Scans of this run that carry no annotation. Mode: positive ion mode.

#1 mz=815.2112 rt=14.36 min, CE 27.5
DOMINANT (> 70 %): 91.9522 | MAJOR (30–70 %): 355.0725,299.0626,285.0095,239.0959,91.0577 | MINOR (10–30 %): 758.1457,576.7090,394.4123,290.6947,196.7809,68.9799,60.0819

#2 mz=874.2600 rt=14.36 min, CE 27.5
DOMINANT (> 70 %): 91.9516 | MINOR (10–30 %): 166.8525,154.8573,121.1631,66.0941

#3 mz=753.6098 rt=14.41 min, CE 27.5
DOMINANT (> 70 %): 184.0740 | TRACE (≤ 10 %): 580.3261,234.1123,91.9547,91.9498,86.0183

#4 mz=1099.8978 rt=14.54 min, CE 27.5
DOMINANT (> 70 %): 91.9499 | MINOR (10–30 %): 796.1719,306.0084,290.8589,190.8444,151.8058,123.0174,120.1465

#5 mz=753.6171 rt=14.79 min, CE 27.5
DOMINANT (> 70 %): 184.0739 | MINOR (10–30 %): 91.9491 | TRACE (≤ 10 %): 688.2449,470.8939,465.8596,361.2860,259.0573

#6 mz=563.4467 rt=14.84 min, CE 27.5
DOMINANT (> 70 %): 195.0997 | MAJOR (30–70 %): 563.4470 | MINOR (10–30 %): 481.7390,299.9108,91.9508 | TRACE (≤ 10 %): 163.2074,112.9444

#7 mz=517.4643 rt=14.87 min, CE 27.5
DOMINANT (> 70 %): 517.4632 | TRACE (≤ 10 %): 364.0245,265.1833,247.1704,149.0969,120.1001,116.9775,91.9499,72.9032,57.0705,50.9890

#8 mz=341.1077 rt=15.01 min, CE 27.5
DOMINANT (> 70 %): 299.0625 | MINOR (10–30 %): 91.9513 | TRACE (≤ 10 %): 322.0770,292.0973,281.0518,120.0038,99.1358

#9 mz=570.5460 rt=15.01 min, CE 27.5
DOMINANT (> 70 %): 570.5462,95.0860,83.0858 | MAJOR (30–70 %): 248.3021,135.1172,97.9015,91.9515,81.0700,71.0859,69.0701,57.0703 | MINOR (10–30 %): 57.0515

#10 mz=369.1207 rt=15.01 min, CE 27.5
DOMINANT (> 70 %): 91.9502 | MAJOR (30–70 %): 244.1653,189.2252,148.9126,112.9567,73.0348

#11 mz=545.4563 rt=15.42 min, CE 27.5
DOMINANT (> 70 %): 545.4583 | TRACE (≤ 10 %): 407.0071,293.1754,275.1651,219.1022,208.0710,91.9530,91.9484,83.9492

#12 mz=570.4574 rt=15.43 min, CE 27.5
DOMINANT (> 70 %): 570.4586 | MINOR (10–30 %): 514.3975,513.3908,95.0861,91.9544,91.9489,81.0699,57.0705 | TRACE (≤ 10 %): 307.7122,201.1974,109.1017,89.1239,83.0859,71.0857,56.9390

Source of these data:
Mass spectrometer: Thermo Q Exactive Orbitrap
Run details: run type: blank
Project: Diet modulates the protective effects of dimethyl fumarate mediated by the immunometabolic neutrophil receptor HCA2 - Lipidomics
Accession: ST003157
